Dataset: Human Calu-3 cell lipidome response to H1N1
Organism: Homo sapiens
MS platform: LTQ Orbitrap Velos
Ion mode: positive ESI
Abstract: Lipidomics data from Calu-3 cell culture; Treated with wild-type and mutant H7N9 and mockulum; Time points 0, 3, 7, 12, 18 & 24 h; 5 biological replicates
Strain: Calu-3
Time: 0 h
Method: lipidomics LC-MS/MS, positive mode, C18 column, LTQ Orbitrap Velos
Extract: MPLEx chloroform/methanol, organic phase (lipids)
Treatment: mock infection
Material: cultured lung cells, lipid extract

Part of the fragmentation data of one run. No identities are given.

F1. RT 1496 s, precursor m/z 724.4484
mass & Int. % \\
184.061 & 2 \\
350.772 & 2 \\
361.249 & 5 \\
381.258 & 3 \\
405.261 & 3 \\
442.138 & 2 \\
484.379 & 4 \\
496.257 & 2 \\
534.402 & 3 \\
536.323 & 2 \\
585.888 & 4 \\
605.023 & 3 \\
613.945 & 2 \\
625.670 & 6 \\
626.552 & 7 \\
637.474 & 100 \\
638.639 & 3 \\
639.373 & 5 \\
641.024 & 2 \\
649.651 & 2 \\
654.925 & 2 \\
661.104 & 2 \\
663.481 & 10 \\
664.578 & 11 \\
665.593 & 6 \\
666.678 & 8 \\
680.333 & 5 \\
681.523 & 14 \\
685.648 & 3 \\
692.496 & 9 \\
706.408 & 20 \\
707.517 & 8 \\
710.426 & 2 \\
716.046 & 3 \\
724.452 & 58 \\

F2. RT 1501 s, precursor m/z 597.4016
mass & Int. % \\
197.009 & 8 \\
218.985 & 7 \\
228.129 & 11 \\
241.151 & 12 \\
266.218 & 6 \\
281.149 & 10 \\
284.338 & 6 \\
314.955 & 9 \\
316.011 & 12 \\
324.167 & 13 \\
385.337 & 8 \\
393.390 & 8 \\
414.227 & 8 \\
425.442 & 9 \\
463.537 & 10 \\
464.178 & 9 \\
467.371 & 14 \\
474.296 & 12 \\
494.899 & 9 \\
498.490 & 9 \\
510.373 & 9 \\
512.073 & 48 \\
512.803 & 9 \\
531.556 & 12 \\
538.415 & 7 \\
539.278 & 100 \\
541.200 & 9 \\
542.176 & 16 \\
553.364 & 8 \\
555.461 & 11 \\
561.162 & 7 \\
565.346 & 19 \\
570.139 & 8 \\
578.793 & 17 \\
579.493 & 58 \\
580.249 & 30 \\

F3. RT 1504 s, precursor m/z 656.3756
mass & Int. % \\
269.107 & 2 \\
313.370 & 6 \\
372.998 & 3 \\
387.231 & 2 \\
510.240 & 2 \\
537.994 & 3 \\
554.969 & 3 \\
571.472 & 4 \\
586.223 & 3 \\
595.521 & 4 \\
596.335 & 2 \\
597.405 & 5 \\
599.021 & 4 \\
600.399 & 5 \\
620.187 & 3 \\
628.300 & 3 \\
637.756 & 3 \\
638.435 & 7 \\
639.528 & 100 \\
647.364 & 5 \\

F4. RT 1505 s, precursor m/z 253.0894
mass & Int. % \\
81.090 & 4 \\
97.104 & 4 \\
123.097 & 3 \\
141.109 & 3 \\
151.188 & 8 \\
157.111 & 4 \\
165.107 & 5 \\
168.956 & 8 \\
175.013 & 10 \\
177.026 & 14 \\
179.172 & 5 \\
180.212 & 3 \\
183.173 & 7 \\
192.961 & 68 \\
195.000 & 81 \\
195.781 & 4 \\
197.098 & 9 \\
207.174 & 17 \\
209.169 & 4 \\
211.090 & 67 \\
212.057 & 3 \\
214.905 & 4 \\
217.221 & 17 \\
224.979 & 4 \\
235.174 & 100 \\
236.217 & 9 \\

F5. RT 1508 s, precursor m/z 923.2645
mass & Int. % \\
315.057 & 3 \\
437.034 & 2 \\
477.065 & 32 \\
493.096 & 100 \\
495.077 & 2 \\
511.107 & 10 \\
923.263 & 42 \\

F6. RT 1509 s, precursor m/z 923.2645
mass & Int. % \\
477.079 & 13 \\
493.127 & 100 \\
494.234 & 3 \\
671.160 & 3 \\

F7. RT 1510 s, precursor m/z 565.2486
mass & Int. % \\
215.122 & 6 \\
223.048 & 2 \\
241.233 & 5 \\
243.217 & 3 \\
271.140 & 16 \\
279.071 & 9 \\
335.138 & 29 \\
371.066 & 3 \\
377.131 & 2 \\
453.101 & 13 \\
505.405 & 2 \\
507.249 & 2 \\
509.193 & 100 \\
547.406 & 7 \\
548.371 & 4 \\

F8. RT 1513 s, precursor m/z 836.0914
mass & Int. % \\
357.344 & 3 \\
400.274 & 5 \\
404.024 & 2 \\
510.035 & 5 \\
526.347 & 4 \\
552.276 & 5 \\
554.357 & 6 \\
596.262 & 2 \\
618.374 & 18 \\
629.827 & 3 \\
636.459 & 3 \\
645.566 & 3 \\
650.891 & 2 \\
651.504 & 7 \\
652.745 & 2 \\
653.654 & 3 \\
677.291 & 3 \\
688.620 & 4 \\
692.813 & 5 \\
713.090 & 6 \\
716.474 & 3 \\
747.713 & 17 \\
748.585 & 100 \\
749.594 & 32 \\
750.426 & 4 \\
751.491 & 3 \\
765.955 & 2 \\
774.764 & 4 \\
775.726 & 6 \\
776.710 & 27 \\
777.744 & 26 \\
793.684 & 5 \\
817.612 & 8 \\
819.017 & 91 \\
819.897 & 6 \\
827.307 & 4 \\

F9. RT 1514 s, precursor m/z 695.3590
mass & Int. % \\
185.081 & 5 \\
237.167 & 3 \\
276.999 & 3 \\
307.346 & 3 \\
351.195 & 2 \\
412.832 & 4 \\
437.340 & 2 \\
438.280 & 4 \\
484.503 & 3 \\
495.392 & 2 \\
505.374 & 8 \\
506.362 & 8 \\
507.464 & 3 \\
562.611 & 3 \\
567.520 & 2 \\
571.195 & 3 \\
572.431 & 2 \\
575.284 & 4 \\
576.433 & 2 \\
596.450 & 2 \\
597.475 & 2 \\
604.871 & 3 \\
609.648 & 5 \\
610.400 & 6 \\
619.495 & 4 \\
634.582 & 8 \\
635.228 & 12 \\
636.543 & 5 \\
637.360 & 100 \\
639.820 & 5 \\
651.591 & 2 \\
652.264 & 3 \\
659.682 & 3 \\
663.314 & 4 \\
677.176 & 29 \\
678.156 & 3 \\

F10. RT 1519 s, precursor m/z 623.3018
mass & Int. % \\
245.107 & 33 \\
295.347 & 27 \\
385.906 & 15 \\
393.335 & 23 \\
434.181 & 48 \\
489.267 & 9 \\
513.375 & 25 \\
516.379 & 9 \\
521.162 & 12 \\
537.284 & 26 \\
539.159 & 29 \\
560.128 & 19 \\
581.230 & 26 \\
582.358 & 30 \\
595.226 & 100 \\
601.115 & 51 \\
604.669 & 30 \\
605.604 & 72 \\
607.335 & 19 \\
615.518 & 48 \\

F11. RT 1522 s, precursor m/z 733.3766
mass & Int. % \\
184.041 & 100 \\
185.096 & 5 \\
452.363 & 2 \\
467.873 & 2 \\
477.355 & 4 \\
483.335 & 3 \\
546.629 & 2 \\
547.415 & 7 \\
548.467 & 3 \\
604.341 & 4 \\
616.611 & 4 \\
634.630 & 5 \\
648.238 & 3 \\
651.284 & 2 \\
672.045 & 3 \\
673.193 & 9 \\
674.281 & 7 \\
675.168 & 6 \\
676.385 & 3 \\
677.500 & 4 \\
684.566 & 2 \\
689.473 & 4 \\
690.675 & 3 \\
696.892 & 3 \\
701.651 & 2 \\
714.910 & 8 \\
715.730 & 19 \\
716.872 & 3 \\
724.068 & 3 \\
725.641 & 3 \\

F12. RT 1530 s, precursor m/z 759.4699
mass & Int. % \\
184.038 & 14 \\
217.088 & 11 \\
219.108 & 21 \\
281.090 & 2 \\
468.230 & 31 \\
503.180 & 3 \\
524.282 & 100 \\
564.497 & 3 \\
574.379 & 4 \\
605.691 & 6 \\
628.443 & 4 \\
630.224 & 73 \\
685.828 & 3 \\
686.435 & 14 \\
699.518 & 3 \\
741.766 & 5 \\
742.555 & 9 \\

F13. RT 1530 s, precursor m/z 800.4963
mass & Int. % \\
184.052 & 100 \\
283.219 & 7 \\
306.117 & 4 \\
412.379 & 5 \\
443.244 & 5 \\
473.420 & 7 \\
488.374 & 13 \\
500.310 & 4 \\
511.200 & 8 \\
516.322 & 5 \\
520.262 & 8 \\
581.350 & 7 \\
582.231 & 6 \\
591.851 & 6 \\
593.703 & 19 \\
615.553 & 20 \\
628.340 & 7 \\
633.801 & 11 \\
667.352 & 7 \\
669.552 & 7 \\
672.633 & 5 \\
686.323 & 10 \\
700.518 & 5 \\
702.602 & 4 \\
708.608 & 5 \\
713.515 & 15 \\
715.355 & 7 \\
738.027 & 10 \\
740.421 & 33 \\
741.533 & 35 \\
756.859 & 9 \\
757.670 & 13 \\
765.693 & 4 \\
780.837 & 13 \\
782.512 & 52 \\
783.512 & 28 \\

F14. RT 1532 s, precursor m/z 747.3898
mass & Int. % \\
183.984 & 100 \\
185.055 & 4 \\
482.561 & 2 \\
547.411 & 3 \\
687.335 & 3 \\
704.639 & 3 \\
728.657 & 3 \\
729.540 & 3 \\

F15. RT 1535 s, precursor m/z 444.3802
mass & Int. % \\
188.184 & 5 \\
248.110 & 4 \\
261.060 & 3 \\
285.296 & 3 \\
290.046 & 4 \\
296.078 & 2 \\
302.213 & 2 \\
305.279 & 3 \\
310.369 & 3 \\
311.279 & 100 \\
312.236 & 4 \\
313.249 & 2 \\
314.354 & 3 \\
316.393 & 3 \\
325.317 & 5 \\
338.203 & 4 \\
341.087 & 4 \\
344.053 & 2 \\
359.047 & 5 \\
367.310 & 5 \\
370.343 & 3 \\
384.120 & 11 \\
388.394 & 3 \\
391.166 & 2 \\
399.283 & 4 \\
409.095 & 4 \\
417.086 & 3 \\
426.171 & 12 \\
427.234 & 32 \\
428.203 & 4 \\
435.459 & 4 \\

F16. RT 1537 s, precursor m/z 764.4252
mass & Int. % \\
285.145 & 6 \\
328.104 & 13 \\
546.307 & 100 \\
547.319 & 7 \\
708.532 & 4 \\
736.462 & 26 \\
737.477 & 5 \\
746.539 & 2 \\
749.576 & 3 \\

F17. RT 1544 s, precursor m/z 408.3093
mass & Int. % \\
122.103 & 6 \\
122.902 & 4 \\
194.097 & 7 \\
206.057 & 4 \\
220.215 & 20 \\
221.119 & 59 \\
222.080 & 5 \\
245.909 & 5 \\
250.164 & 29 \\
254.180 & 10 \\
255.161 & 4 \\
262.174 & 6 \\
266.258 & 17 \\
281.137 & 5 \\
283.008 & 4 \\
291.966 & 4 \\
309.159 & 9 \\
310.372 & 15 \\
312.372 & 8 \\
314.189 & 4 \\
323.019 & 8 \\
324.258 & 4 \\
325.128 & 7 \\
331.347 & 4 \\
333.176 & 6 \\
334.385 & 12 \\
345.383 & 9 \\
348.004 & 25 \\
349.251 & 10 \\
350.940 & 5 \\
362.418 & 6 \\
365.714 & 15 \\
372.269 & 9 \\
372.924 & 7 \\
390.288 & 100 \\
391.286 & 26 \\

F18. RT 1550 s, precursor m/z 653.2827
mass & Int. % \\
329.097 & 10 \\
385.160 & 4 \\
409.063 & 8 \\
541.157 & 37 \\
597.220 & 100 \\
653.282 & 70 \\

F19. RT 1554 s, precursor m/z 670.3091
mass & Int. % \\
295.193 & 11 \\
297.315 & 12 \\
311.284 & 10 \\
313.109 & 24 \\
329.110 & 13 \\
362.134 & 11 \\
396.443 & 16 \\
407.453 & 11 \\
428.375 & 17 \\
443.540 & 15 \\
481.336 & 12 \\
491.555 & 15 \\
530.750 & 11 \\
534.479 & 12 \\
550.129 & 24 \\
552.013 & 11 \\
569.587 & 14 \\
571.636 & 13 \\
572.656 & 26 \\
585.156 & 15 \\
586.040 & 11 \\
588.982 & 11 \\
592.809 & 13 \\
598.405 & 13 \\
610.272 & 26 \\
611.363 & 13 \\
612.543 & 20 \\
614.492 & 44 \\
627.055 & 46 \\
627.965 & 19 \\
638.674 & 19 \\
643.456 & 13 \\
651.863 & 67 \\
652.721 & 39 \\
653.391 & 100 \\
661.548 & 11 \\

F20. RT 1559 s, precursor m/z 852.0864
mass & Int. % \\
416.181 & 2 \\
503.281 & 3 \\
523.347 & 2 \\
558.092 & 2 \\
560.141 & 3 \\
567.264 & 4 \\
573.426 & 2 \\
604.325 & 3 \\
605.828 & 2 \\
633.583 & 2 \\
645.798 & 3 \\
667.612 & 4 \\
668.465 & 3 \\
751.079 & 4 \\
753.694 & 3 \\
754.606 & 9 \\
764.559 & 14 \\
780.317 & 3 \\
791.878 & 3 \\
792.673 & 5 \\
793.805 & 13 \\
795.453 & 2 \\
816.376 & 4 \\
821.483 & 3 \\
833.499 & 5 \\
834.206 & 11 \\
835.075 & 100 \\

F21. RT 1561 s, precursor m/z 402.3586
mass & Int. % \\
156.168 & 7 \\
174.118 & 74 \\
269.211 & 100 \\
283.249 & 23 \\
311.256 & 3 \\
312.300 & 24 \\
313.270 & 18 \\
384.291 & 20 \\
385.289 & 6 \\

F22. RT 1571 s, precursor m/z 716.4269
mass & Int. % \\
165.097 & 3 \\
184.063 & 5 \\
189.034 & 5 \\
191.057 & 9 \\
207.140 & 56 \\
285.180 & 6 \\
398.211 & 3 \\
410.178 & 100 \\
426.229 & 3 \\
466.497 & 3 \\
482.318 & 2 \\
497.087 & 3 \\
508.389 & 11 \\
509.229 & 18 \\
510.249 & 19 \\
511.157 & 14 \\
548.166 & 46 \\
584.517 & 2 \\
604.287 & 23 \\
631.251 & 5 \\
642.649 & 2 \\
656.243 & 15 \\
657.458 & 12 \\
658.570 & 2 \\
659.697 & 6 \\
660.471 & 47 \\
670.730 & 2 \\
672.201 & 2 \\
697.843 & 5 \\
698.584 & 9 \\
699.499 & 9 \\

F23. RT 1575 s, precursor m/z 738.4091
mass & Int. % \\
184.073 & 1 \\
191.143 & 2 \\
213.125 & 14 \\
530.262 & 2 \\
532.283 & 1 \\
547.263 & 1 \\
548.272 & 24 \\
695.357 & 1 \\
723.383 & 1 \\
738.409 & 100 \\

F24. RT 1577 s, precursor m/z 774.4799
mass & Int. % \\
183.974 & 100 \\
185.098 & 3 \\
185.985 & 2 \\
516.278 & 3 \\
589.683 & 3 \\
644.352 & 3 \\
676.540 & 2 \\
714.291 & 2 \\
715.576 & 9 \\
716.369 & 8 \\
718.323 & 2 \\
742.543 & 3 \\
755.456 & 3 \\
756.730 & 6 \\
757.531 & 2 \\

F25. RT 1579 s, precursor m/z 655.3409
mass & Int. % \\
294.920 & 3 \\
315.023 & 3 \\
327.337 & 4 \\
328.275 & 3 \\
351.275 & 3 \\
353.324 & 3 \\
369.257 & 5 \\
370.294 & 16 \\
371.308 & 7 \\
399.113 & 3 \\
440.435 & 3 \\
447.249 & 5 \\
448.201 & 8 \\
449.267 & 15 \\
481.204 & 4 \\
528.233 & 3 \\
535.387 & 8 \\
542.135 & 2 \\
543.311 & 4 \\
554.027 & 3 \\
557.581 & 4 \\
566.341 & 4 \\
568.188 & 4 \\
570.059 & 5 \\
577.667 & 3 \\
595.375 & 4 \\
596.445 & 7 \\
598.439 & 10 \\
599.238 & 100 \\
600.301 & 4 \\
605.706 & 4 \\
609.455 & 6 \\
633.755 & 5 \\
637.428 & 16 \\
638.424 & 3 \\
646.516 & 8 \\

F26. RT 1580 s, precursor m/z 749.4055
mass & Int. % \\
183.964 & 100 \\
184.988 & 12 \\
186.001 & 5 \\
317.161 & 2 \\
491.692 & 2 \\
563.635 & 7 \\
564.547 & 4 \\
605.771 & 2 \\
608.550 & 2 \\
650.094 & 2 \\
651.555 & 6 \\
653.263 & 3 \\
662.488 & 2 \\
664.623 & 4 \\
686.370 & 3 \\
688.675 & 9 \\
693.325 & 2 \\
704.620 & 3 \\
705.542 & 2 \\
713.103 & 3 \\
718.003 & 4 \\
719.207 & 4 \\
730.856 & 6 \\
731.532 & 10 \\
732.494 & 2 \\
740.288 & 4 \\

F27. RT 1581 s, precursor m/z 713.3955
mass & Int. % \\
133.005 & 3 \\
135.080 & 5 \\
161.909 & 3 \\
184.073 & 14 \\
191.143 & 100 \\
295.265 & 3 \\
316.871 & 3 \\
318.146 & 4 \\
321.185 & 7 \\
323.201 & 8 \\
363.715 & 3 \\
369.181 & 9 \\
370.185 & 18 \\
371.188 & 12 \\
377.243 & 5 \\
379.264 & 5 \\
409.498 & 3 \\
448.175 & 4 \\
456.742 & 3 \\
507.299 & 3 \\
507.358 & 3 \\
529.426 & 5 \\
530.423 & 4 \\
588.059 & 3 \\
696.406 & 4 \\

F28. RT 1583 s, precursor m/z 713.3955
mass & Int. % \\
191.168 & 12 \\
321.179 & 6 \\
369.264 & 10 \\
371.216 & 10 \\
371.981 & 7 \\
377.372 & 6 \\
389.053 & 5 \\
403.360 & 5 \\
435.308 & 7 \\
439.526 & 7 \\
463.423 & 6 \\
480.453 & 7 \\
522.236 & 7 \\
529.460 & 10 \\
537.223 & 6 \\
538.196 & 8 \\
566.676 & 12 \\
569.434 & 5 \\
577.423 & 10 \\
610.648 & 8 \\
615.054 & 13 \\
615.738 & 12 \\
627.912 & 13 \\
631.292 & 7 \\
650.308 & 9 \\
653.473 & 100 \\
654.523 & 31 \\
655.450 & 84 \\
657.483 & 9 \\
669.265 & 28 \\
683.534 & 6 \\
686.400 & 9 \\
694.672 & 20 \\
695.455 & 80 \\
696.472 & 84 \\
704.425 & 18 \\

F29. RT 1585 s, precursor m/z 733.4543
mass & Int. % \\
135.080 & 3 \\
151.076 & 2 \\
184.073 & 100 \\
185.077 & 12 \\
191.143 & 15 \\

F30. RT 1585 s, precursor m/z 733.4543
mass & Int. % \\
183.968 & 100 \\
185.048 & 6 \\
309.231 & 4 \\
442.434 & 3 \\
460.381 & 2 \\
477.201 & 4 \\
497.439 & 3 \\
510.220 & 4 \\
515.431 & 2 \\
548.481 & 6 \\
585.536 & 3 \\
604.392 & 25 \\
613.843 & 2 \\
621.350 & 5 \\
634.513 & 2 \\
635.628 & 6 \\
640.446 & 2 \\
648.641 & 8 \\
649.266 & 3 \\
660.399 & 16 \\
672.810 & 5 \\
673.504 & 5 \\
674.871 & 4 \\
677.504 & 5 \\
687.023 & 2 \\
688.455 & 3 \\
689.327 & 3 \\
690.505 & 3 \\
697.675 & 4 \\
698.500 & 24 \\
701.346 & 3 \\
711.982 & 2 \\
714.786 & 10 \\
715.613 & 27 \\
716.426 & 94 \\
717.037 & 4 \\

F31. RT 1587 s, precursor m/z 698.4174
mass & Int. % \\
191.117 & 5 \\
311.256 & 18 \\
441.863 & 2 \\
452.317 & 19 \\
508.269 & 28 \\
586.356 & 6 \\
599.677 & 3 \\
600.571 & 8 \\
613.061 & 8 \\
638.574 & 4 \\
639.439 & 3 \\
642.353 & 100 \\
653.720 & 3 \\
656.617 & 2 \\
679.830 & 4 \\
680.531 & 12 \\
681.601 & 40 \\

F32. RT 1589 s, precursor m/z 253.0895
mass & Int. % \\
81.107 & 4 \\
99.052 & 2 \\
107.146 & 2 \\
109.128 & 4 \\
113.104 & 4 \\
119.152 & 3 \\
123.060 & 7 \\
133.121 & 2 \\
135.112 & 4 \\
147.109 & 3 \\
151.159 & 5 \\
153.103 & 6 \\
165.141 & 4 \\
169.155 & 8 \\
175.043 & 14 \\
177.052 & 13 \\
179.225 & 4 \\
183.176 & 2 \\
193.079 & 52 \\
194.996 & 76 \\
195.933 & 2 \\
197.214 & 12 \\
207.215 & 12 \\
209.077 & 3 \\
210.977 & 100 \\
217.176 & 21 \\
221.153 & 2 \\
235.247 & 91 \\
236.300 & 7 \\

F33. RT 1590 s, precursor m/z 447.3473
mass & Int. % \\
141.179 & 64 \\
176.936 & 9 \\
204.068 & 9 \\
211.055 & 9 \\
249.311 & 8 \\
288.030 & 21 \\
289.106 & 100 \\
293.344 & 13 \\
294.266 & 11 \\
297.328 & 12 \\
301.241 & 8 \\
305.219 & 8 \\
307.208 & 56 \\
309.219 & 12 \\
325.223 & 9 \\
328.185 & 10 \\
335.111 & 64 \\
343.186 & 8 \\
344.060 & 11 \\
349.138 & 9 \\
362.263 & 51 \\
369.089 & 12 \\
371.369 & 10 \\
372.301 & 17 \\
387.193 & 51 \\
389.180 & 15 \\
391.146 & 82 \\
391.788 & 10 \\
401.345 & 21 \\
403.274 & 11 \\
405.263 & 18 \\
420.206 & 8 \\
429.385 & 80 \\
430.397 & 53 \\
431.259 & 66 \\
437.973 & 18 \\

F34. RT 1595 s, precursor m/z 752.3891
mass & Int. % \\
184.073 & 9 \\
191.143 & 3 \\
213.125 & 11 \\
506.190 & 5 \\
532.205 & 6 \\
562.252 & 35 \\
563.255 & 2 \\
654.496 & 2 \\
664.333 & 2 \\
696.326 & 4 \\
720.397 & 9 \\
722.341 & 100 \\
724.393 & 3 \\
737.362 & 5 \\
752.387 & 72 \\

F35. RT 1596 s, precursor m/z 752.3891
mass & Int. % \\
184.029 & 4 \\
530.389 & 3 \\
546.333 & 7 \\
562.288 & 100 \\
563.283 & 6 \\
652.444 & 3 \\
653.543 & 17 \\
654.558 & 5 \\
667.185 & 3 \\
689.739 & 3 \\
692.397 & 3 \\
693.587 & 6 \\
694.440 & 3 \\
695.402 & 12 \\
696.434 & 34 \\
708.365 & 8 \\
709.518 & 9 \\
720.493 & 21 \\
722.350 & 83 \\
724.494 & 15 \\
733.463 & 5 \\
734.529 & 9 \\
735.440 & 11 \\
736.385 & 10 \\
737.448 & 52 \\

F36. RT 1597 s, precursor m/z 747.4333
mass & Int. % \\
184.019 & 100 \\
185.069 & 22 \\
334.086 & 2 \\
364.319 & 3 \\
433.333 & 3 \\
488.129 & 3 \\
563.632 & 18 \\
663.020 & 5 \\
663.645 & 2 \\
674.528 & 5 \\
675.453 & 8 \\
688.155 & 6 \\
689.455 & 3 \\
695.697 & 3 \\
704.414 & 8 \\
712.307 & 2 \\
729.761 & 2 \\
730.609 & 11 \\
731.397 & 9 \\
739.136 & 3 \\
739.781 & 3 \\

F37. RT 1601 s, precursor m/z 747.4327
mass & Int. % \\
184.025 & 100 \\
185.123 & 5 \\
219.232 & 2 \\
477.293 & 2 \\
547.403 & 4 \\
561.508 & 2 \\
562.396 & 5 \\
605.657 & 3 \\
606.629 & 4 \\
618.182 & 3 \\
649.632 & 3 \\
651.493 & 3 \\
662.372 & 2 \\
674.332 & 8 \\
687.101 & 3 \\
689.546 & 4 \\
728.764 & 3 \\
729.676 & 13 \\
730.548 & 5 \\
738.334 & 2 \\

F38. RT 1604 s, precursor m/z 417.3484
mass & Int. % \\
138.073 & 23 \\
140.048 & 5 \\
159.121 & 4 \\
166.090 & 6 \\
175.143 & 4 \\
190.089 & 16 \\
196.172 & 10 \\
201.181 & 4 \\
208.222 & 6 \\
218.042 & 22 \\
219.188 & 6 \\
235.142 & 5 \\
236.206 & 7 \\
250.170 & 5 \\
252.215 & 20 \\
262.212 & 12 \\
266.213 & 20 \\
274.302 & 4 \\
280.294 & 10 \\
290.244 & 8 \\
292.216 & 18 \\
297.164 & 6 \\
300.269 & 10 \\
307.263 & 10 \\
317.255 & 58 \\
318.220 & 31 \\
320.228 & 52 \\
335.232 & 64 \\
355.354 & 6 \\
357.284 & 7 \\
361.248 & 7 \\
381.265 & 5 \\
389.248 & 4 \\
399.294 & 100 \\
400.216 & 7 \\
401.050 & 5 \\

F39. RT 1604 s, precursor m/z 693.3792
mass & Int. % \\
171.100 & 2 \\
184.073 & 100 \\
185.077 & 9 \\
195.832 & 3 \\
199.133 & 2 \\
210.110 & 3 \\
315.226 & 6 \\
328.668 & 2 \\
400.996 & 4 \\
505.351 & 5 \\
538.335 & 2 \\
618.009 & 2 \\
633.310 & 11 \\
649.823 & 3 \\
671.743 & 2 \\

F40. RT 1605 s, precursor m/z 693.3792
mass & Int. % \\
184.078 & 61 \\
184.998 & 10 \\
252.170 & 7 \\
295.193 & 10 \\
301.267 & 6 \\
340.071 & 6 \\
391.284 & 6 \\
415.219 & 7 \\
475.245 & 10 \\
482.485 & 8 \\
483.364 & 12 \\
503.503 & 9 \\
505.513 & 43 \\
519.180 & 9 \\
522.387 & 6 \\
533.440 & 26 \\
558.344 & 6 \\
595.440 & 7 \\
605.546 & 9 \\
607.663 & 20 \\
608.436 & 24 \\
617.286 & 10 \\
620.454 & 21 \\
623.210 & 7 \\
630.248 & 10 \\
632.491 & 17 \\
633.375 & 100 \\
635.477 & 7 \\
637.262 & 6 \\
646.511 & 10 \\
648.856 & 21 \\
649.740 & 16 \\
657.320 & 13 \\
661.422 & 11 \\
675.412 & 37 \\
676.494 & 30 \\
